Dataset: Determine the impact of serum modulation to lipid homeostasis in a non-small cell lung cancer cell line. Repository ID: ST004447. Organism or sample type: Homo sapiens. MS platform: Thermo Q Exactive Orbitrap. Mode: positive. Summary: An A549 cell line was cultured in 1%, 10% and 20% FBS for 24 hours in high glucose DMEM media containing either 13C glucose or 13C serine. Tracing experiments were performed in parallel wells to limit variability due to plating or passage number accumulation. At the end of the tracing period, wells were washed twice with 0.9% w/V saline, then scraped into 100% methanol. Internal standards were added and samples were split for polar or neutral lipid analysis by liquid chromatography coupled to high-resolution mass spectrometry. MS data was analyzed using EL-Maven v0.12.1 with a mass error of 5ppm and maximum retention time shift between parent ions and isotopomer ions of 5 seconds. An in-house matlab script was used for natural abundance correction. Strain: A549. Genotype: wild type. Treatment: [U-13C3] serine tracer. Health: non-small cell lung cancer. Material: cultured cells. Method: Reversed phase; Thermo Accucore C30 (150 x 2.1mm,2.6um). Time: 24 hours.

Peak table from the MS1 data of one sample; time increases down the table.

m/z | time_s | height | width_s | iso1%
597.569 | 1142 | 1.4e5 | 6 | -
424.363 | 1142 | 1.1e5 | 7 | -
604.347 | 1142 | 1.0e5 | 2 | -
818.562 | 1142 | 8.9e4 | 3 | -
920.352 | 1142 | 6.2e5 | 5 | 29
591.534 | 1142 | 3.8e5 | 7 | 48
827.663 | 1142 | 3.5e5 | 9 | 54
629.550 | 1142 | 2.8e5 | 9 | -
477.478 | 1142 | 2.5e5 | 33 | 44
522.204 | 1142 | 1.2e5 | 18 | -
319.284 | 1142 | 1.1e5 | 22 | -
851.250 | 1142 | 1.1e5 | 11 | -
652.660 | 1143 | 3.8e5 | 7 | 45
898.249 | 1143 | 3.1e5 | 5 | 42
617.550 | 1143 | 1.3e5 | 6 | -
269.190 | 1143 | 1.1e5 | 7 | -
481.443 | 1143 | 1.0e5 | 25 | -
462.297 | 1143 | 2.0e5 | 6 | -
254.161 | 1143 | 1.7e5 | 29 | -
603.607 | 1143 | 1.5e5 | 5 | -
322.186 | 1143 | 1.2e5 | 12 | -
752.639 | 1143 | 1.2e5 | 3 | -
209.081 | 1143 | 1.1e5 | 7 | -
778.230 | 1143 | 1.0e5 | 10 | -
318.191 | 1143 | 9.7e4 | 6 | -
324.201 | 1144 | 2.4e5 | 958 | -
364.261 | 1144 | 1.7e5 | 7 | -
380.241 | 1144 | 1.3e5 | 35 | -
355.368 | 1144 | 1.3e5 | 7 | -
538.145 | 1144 | 9.5e4 | 7 | -
816.588 | 1144 | 5.4e5 | 9 | 54
622.649 | 1144 | 5.1e5 | 8 | 45
605.622 | 1144 | 2.1e5 | 8 | -
700.572 | 1144 | 1.9e5 | 31 | 48
740.501 | 1144 | 1.7e5 | 6 | -
915.666 | 1144 | 1.6e5 | 23 | -
630.554 | 1144 | 1.3e5 | 8 | -
607.391 | 1144 | 1.3e5 | 9 | -
301.179 | 1144 | 1.1e5 | 6 | -
799.597 | 1144 | 1.0e5 | 6 | -
